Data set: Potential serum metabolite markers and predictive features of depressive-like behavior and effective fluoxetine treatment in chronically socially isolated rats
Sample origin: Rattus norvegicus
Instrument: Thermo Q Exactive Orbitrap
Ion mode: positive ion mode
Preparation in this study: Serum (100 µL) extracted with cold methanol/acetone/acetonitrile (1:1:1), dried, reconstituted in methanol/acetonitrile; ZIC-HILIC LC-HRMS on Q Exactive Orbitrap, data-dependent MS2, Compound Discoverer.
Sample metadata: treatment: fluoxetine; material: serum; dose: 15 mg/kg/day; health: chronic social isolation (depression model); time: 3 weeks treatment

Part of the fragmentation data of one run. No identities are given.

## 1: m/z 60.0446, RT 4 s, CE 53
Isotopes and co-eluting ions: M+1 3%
52.7938 <1>;
53.5286 <2>;
58.3802 <1>;
60.0449 <100>

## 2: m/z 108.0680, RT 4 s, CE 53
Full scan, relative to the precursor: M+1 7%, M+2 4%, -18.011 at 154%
51.2885 <80>;
51.5421 <74>;
55.3511 <73>;
59.8851 <67>;
60.9335 <78>;
73.9750 <100>;
77.3413 <80>

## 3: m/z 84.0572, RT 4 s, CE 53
56.0499 <100>;
81.9022 <43>

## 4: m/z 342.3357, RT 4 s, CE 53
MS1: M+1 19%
52.0726 <48>;
56.0018 <46>;
57.0704 <77>;
91.9502 <100>;
258.2462 <50>;
283.2638 <81>;
314.3531 <59>;
338.2960 <56>;
342.3355 <78>

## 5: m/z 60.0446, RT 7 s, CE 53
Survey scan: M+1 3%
57.0110 <100>

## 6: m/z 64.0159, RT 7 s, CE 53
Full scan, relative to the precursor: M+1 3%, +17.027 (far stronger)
50.9255 <90>;
50.9310 <77>;
51.1366 <93>;
51.7574 <91>;
52.1817 <85>;
52.9797 <90>;
53.2138 <90>;
53.4452 <83>;
54.4360 <81>;
55.9117 <78>;
56.8929 <84>;
57.0544 <70>;
57.9987 <88>;
58.0495 <96>;
59.4147 <92>;
59.8733 <88>;
60.1704 <85>;
60.3368 <95>;
60.7656 <100>;
62.4475 <93>

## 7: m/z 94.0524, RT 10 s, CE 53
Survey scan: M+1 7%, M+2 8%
54.0342 <90>;
69.9971 <100>;
88.9599 <90>

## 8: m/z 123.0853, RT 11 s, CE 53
59.9721 <9>;
80.0498 <12>;
123.0859 <100>

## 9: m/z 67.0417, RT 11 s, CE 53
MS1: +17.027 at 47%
56.4747 <100>;
57.2368 <88>;
58.2840 <92>;
59.6440 <90>;
63.8514 <85>

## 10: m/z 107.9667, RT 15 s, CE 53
54.4463 <97>;
56.8297 <87>;
72.7799 <93>;
85.4701 <100>;
88.3989 <99>

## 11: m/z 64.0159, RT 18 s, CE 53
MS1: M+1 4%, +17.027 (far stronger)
58.4633 <100>

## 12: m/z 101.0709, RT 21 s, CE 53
60.0449 <100>;
64.9974 <14>;
72.5765 <12>

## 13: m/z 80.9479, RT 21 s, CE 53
53.9979 <15>;
54.0344 <100>;
74.9731 <6>

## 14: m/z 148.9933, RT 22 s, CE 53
51.7509 <91>;
53.3781 <92>;
86.1513 <100>;
122.4899 <95>;
137.1284 <87>;
144.8105 <90>

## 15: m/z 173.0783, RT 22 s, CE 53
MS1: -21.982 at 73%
58.3211 <36>;
85.7030 <43>;
86.0965 <100>;
106.9606 <43>

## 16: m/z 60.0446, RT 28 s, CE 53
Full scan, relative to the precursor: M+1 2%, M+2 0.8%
52.6526 <1>;
60.0449 <100>

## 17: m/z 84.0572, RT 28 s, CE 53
56.0500 <100>;
72.9470 <51>

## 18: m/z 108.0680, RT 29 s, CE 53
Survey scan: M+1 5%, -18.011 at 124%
52.2851 <88>;
67.8828 <100>

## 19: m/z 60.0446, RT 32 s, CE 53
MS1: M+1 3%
56.3633 <100>

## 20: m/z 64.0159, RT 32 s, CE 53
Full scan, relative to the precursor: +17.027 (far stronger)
54.1805 <100>;
56.7390 <92>;
56.8197 <91>;
58.1967 <88>

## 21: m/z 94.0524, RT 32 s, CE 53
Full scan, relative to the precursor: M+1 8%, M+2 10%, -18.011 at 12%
74.3985 <100>

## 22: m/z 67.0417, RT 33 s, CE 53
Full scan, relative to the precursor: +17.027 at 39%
59.6025 <100>

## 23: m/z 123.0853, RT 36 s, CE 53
80.0497 <24>;
120.8539 <14>;
123.0857 <100>

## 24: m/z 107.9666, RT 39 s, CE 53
70.3863 <100>

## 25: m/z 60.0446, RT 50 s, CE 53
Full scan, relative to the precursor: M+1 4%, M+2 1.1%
55.0981 <1>;
57.1853 <2>;
60.0449 <100>

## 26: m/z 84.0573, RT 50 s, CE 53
52.3715 <28>;
55.1961 <24>;
56.0500 <100>;
59.1670 <31>;
74.0973 <33>

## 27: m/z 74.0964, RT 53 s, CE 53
65.3861 <12>;
74.0968 <100>

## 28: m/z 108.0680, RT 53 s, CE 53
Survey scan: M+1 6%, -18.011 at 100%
64.3791 <44>;
66.6328 <52>;
69.4473 <40>;
72.3699 <46>;
74.2790 <39>;
74.8908 <37>;
91.9514 <100>;
105.9362 <36>

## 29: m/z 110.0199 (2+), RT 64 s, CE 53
51.8291 <72>;
55.5698 <71>;
61.8442 <87>;
90.1316 <78>;
120.9332 <90>;
122.9401 <93>;
152.1105 <100>;
155.1109 <88>

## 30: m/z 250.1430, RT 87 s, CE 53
58.2109 <76>;
86.6811 <88>;
88.2501 <69>;
91.9533 <97>;
159.2312 <82>;
165.8289 <100>;
199.5113 <94>;
221.9366 <91>

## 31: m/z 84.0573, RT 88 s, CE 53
51.1034 <18>;
52.2578 <21>;
56.0500 <100>;
62.7348 <22>;
65.7948 <23>;
75.8214 <28>

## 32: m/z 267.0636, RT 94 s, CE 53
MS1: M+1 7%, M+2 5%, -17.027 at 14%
55.9577 <35>;
98.9847 <100>;
185.1209 <50>;
230.7608 <50>

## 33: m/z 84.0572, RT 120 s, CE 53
56.0501 <100>;
59.9567 <46>;
63.5986 <37>;
66.6052 <57>;
68.4101 <36>;
72.5586 <43>

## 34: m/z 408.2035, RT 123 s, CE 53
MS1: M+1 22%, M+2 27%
70.0649 <29>;
93.1314 <29>;
125.0157 <100>;
126.0919 <41>;
191.0316 <33>;
238.7983 <32>;
269.2318 <32>;
383.3987 <32>

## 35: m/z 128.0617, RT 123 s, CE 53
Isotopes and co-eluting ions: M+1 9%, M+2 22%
78.0469 <7>;
90.0422 <11>;
101.9999 <6>;
102.0467 <11>;
128.0625 <100>

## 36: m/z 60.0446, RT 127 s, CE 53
60.0449 <100>;
60.0813 <19>

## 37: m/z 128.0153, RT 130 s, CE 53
78.0470 <36>;
90.0420 <48>;
91.9475 <19>;
102.0467 <66>;
128.0158 <100>

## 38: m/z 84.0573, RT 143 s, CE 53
56.0499 <100>;
75.0914 <24>

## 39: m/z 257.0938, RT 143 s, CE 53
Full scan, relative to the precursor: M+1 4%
58.0293 <58>;
100.0545 <46>;
127.0128 <69>;
128.0160 <63>;
129.0663 <65>;
132.0765 <56>;
142.0737 <73>;
155.0274 <77>;
159.8561 <49>;
165.9833 <61>;
182.0849 <49>;
257.0961 <100>

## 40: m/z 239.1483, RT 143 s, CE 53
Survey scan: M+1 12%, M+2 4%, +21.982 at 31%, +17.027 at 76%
89.0599 <100>;
91.9500 <90>;
118.8496 <73>;
126.0192 <80>

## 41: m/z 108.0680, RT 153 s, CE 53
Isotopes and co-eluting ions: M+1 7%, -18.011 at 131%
55.5067 <87>;
56.6308 <87>;
70.9775 <83>;
91.9499 <100>

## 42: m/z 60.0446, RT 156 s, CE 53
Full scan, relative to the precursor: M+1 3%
52.8651 <86>;
55.5664 <100>

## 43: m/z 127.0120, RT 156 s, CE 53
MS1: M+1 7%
86.0603 <100>;
102.9627 <67>;
127.0130 <96>

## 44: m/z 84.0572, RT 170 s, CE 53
56.0500 <100>;
66.0145 <29>

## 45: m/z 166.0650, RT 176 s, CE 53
59.0626 <6>;
61.0022 <6>;
63.0233 <4>;
65.0390 <2>;
72.9842 <2>;
89.0389 <28>;
90.0467 <12>;
98.9999 <16>;
125.0157 <100>

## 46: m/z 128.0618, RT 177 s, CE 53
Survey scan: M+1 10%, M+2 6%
78.0467 <9>;
90.0423 <8>;
91.0498 <6>;
102.0469 <16>;
128.0625 <100>

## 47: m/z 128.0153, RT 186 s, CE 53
78.0468 <29>;
90.0422 <39>;
91.0501 <13>;
100.9971 <9>;
102.0004 <18>;
102.0467 <57>;
122.0217 <5>;
128.0161 <100>

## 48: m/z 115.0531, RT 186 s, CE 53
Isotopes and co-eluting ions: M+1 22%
57.9116 <5>;
58.0081 <4>;
58.0109 <4>;
65.0388 <9>;
89.0389 <15>;
115.0547 <100>

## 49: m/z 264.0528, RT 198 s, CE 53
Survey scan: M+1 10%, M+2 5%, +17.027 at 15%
53.7576 <72>;
56.8749 <85>;
61.6224 <87>;
64.4431 <85>;
75.3384 <88>;
75.6066 <88>;
179.9207 <100>

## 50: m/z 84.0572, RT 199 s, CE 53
50.9644 <24>;
56.0500 <100>

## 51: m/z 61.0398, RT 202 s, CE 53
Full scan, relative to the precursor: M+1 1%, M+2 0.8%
61.0401 <100>
